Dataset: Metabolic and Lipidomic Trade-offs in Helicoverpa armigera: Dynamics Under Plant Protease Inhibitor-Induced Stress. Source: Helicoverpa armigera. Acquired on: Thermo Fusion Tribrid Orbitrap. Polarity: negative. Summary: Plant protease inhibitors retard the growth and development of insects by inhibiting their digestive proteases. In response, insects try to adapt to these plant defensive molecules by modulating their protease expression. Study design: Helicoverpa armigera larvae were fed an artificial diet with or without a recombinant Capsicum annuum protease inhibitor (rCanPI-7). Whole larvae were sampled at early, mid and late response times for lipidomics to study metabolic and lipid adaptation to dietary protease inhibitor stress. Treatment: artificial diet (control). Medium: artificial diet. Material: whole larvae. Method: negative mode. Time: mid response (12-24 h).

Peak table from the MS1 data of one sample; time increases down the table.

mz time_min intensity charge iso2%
908.5280 8.10 1.4e4 - -
1043.4642 8.10 1.1e4 - -
396.3484 8.10 1.0e4 - -
761.4852 8.10 9.4e3 - -
437.3065 8.13 3.7e4 1 -
619.4699 8.13 1.4e4 - -
993.5947 8.13 1.1e4 - -
657.4857 8.16 2.7e4 1 -
651.4963 8.16 1.6e4 - -
638.8249 8.16 1.2e4 - -
693.4956 8.19 5.7e4 1 -
611.3956 8.22 1.6e4 - -
253.1447 8.22 1.4e4 - -
985.6047 8.22 1.2e4 - -
561.2663 8.25 9.7e4 1 33
519.4059 8.25 6.6e4 1 -
611.4902 8.25 4.1e4 1 -
537.9009 8.25 1.9e4 - -
355.2855 8.25 1.9e4 - -
796.4297 8.25 1.6e4 - -
383.3532 8.25 1.4e4 - -
999.3877 8.25 1.3e4 - -
683.5010 8.28 6.2e4 1 -
727.4386 8.28 5.7e4 1 -
931.4010 8.28 2.1e4 1 -
649.4220 8.28 1.4e4 - -
605.8884 8.28 1.3e4 - -
704.8158 8.28 1.3e4 - -
785.3974 8.28 1.0e4 - -
1067.3756 8.28 9.8e3 - -
745.4996 8.31 3.0e4 - -
604.8723 8.31 2.7e4 - -
863.4134 8.31 2.7e4 1 -
595.4349 8.31 2.1e4 1 -
568.8407 8.31 2.1e4 - -
813.4868 8.31 1.8e4 1 -
609.3927 8.31 1.8e4 - -
636.8282 8.31 1.7e4 - -
1033.6264 8.31 1.7e4 1 -
987.6207 8.31 1.5e4 - -
717.4099 8.31 1.1e4 - -
708.8274 8.31 1.1e4 - -
881.4740 8.31 9.8e3 - -
646.8570 8.34 6.2e4 - -
714.8444 8.34 4.1e4 - -
619.4222 8.34 3.4e4 - -
653.3916 8.34 2.4e4 1 -
469.9132 8.34 2.2e4 - -
781.5093 8.34 2.1e4 1 -
718.8565 8.34 2.0e4 - -
975.4774 8.34 1.7e4 - -
736.4930 8.34 1.6e4 1 -
716.8411 8.34 1.5e4 - -
786.8441 8.34 1.5e4 - -
364.8778 8.34 1.3e4 - -
640.8400 8.34 1.1e4 - -
395.2781 8.34 1.0e4 - -
593.4685 8.37 4.7e4 - -
1149.4505 8.37 2.3e4 - -
648.8535 8.37 2.1e4 - -
500.8529 8.37 2.0e4 - -
607.4701 8.37 2.0e4 - -
860.8480 8.37 1.9e4 - -
850.8192 8.37 1.6e4 - -
572.8527 8.37 1.4e4 - -
594.8432 8.37 1.3e4 - -
570.8373 8.37 1.3e4 - -
663.4229 8.37 1.2e4 - -
740.8474 8.37 1.2e4 - -
569.4213 8.37 1.1e4 - -
849.4958 8.37 1.0e4 - -
603.4055 8.37 9.7e3 - -
578.8694 8.40 9.0e4 - -
582.8815 8.40 4.6e4 - -
795.4262 8.40 3.5e4 - -
650.8690 8.40 3.0e4 - -
580.8660 8.40 3.0e4 - -
589.9019 8.40 2.6e4 1 -
782.8321 8.40 2.3e4 - -
401.9257 8.40 1.9e4 - -
1082.4667 8.40 1.8e4 - -
643.4804 8.40 1.7e4 - -
502.8496 8.40 1.7e4 - -
434.8626 8.40 1.2e4 - -
265.9509 8.40 1.0e4 - -
1003.4473 8.40 1.0e4 - -
598.8544 8.40 9.6e3 - -
731.4100 8.40 9.5e3 - -
1013.4758 8.43 5.9e4 - -
333.9382 8.43 1.8e4 - -
522.9149 8.43 1.3e4 - -
498.9153 8.43 1.1e4 - -
566.9032 8.43 9.7e3 - -
306.9193 8.46 8.2e4 - -
374.9067 8.46 8.2e4 - -
238.9318 8.46 4.4e4 - -
361.1634 8.46 2.9e4 - -
308.9163 8.46 2.8e4 - -
428.1874 8.46 2.4e4 - -
751.4467 8.46 1.9e4 - -
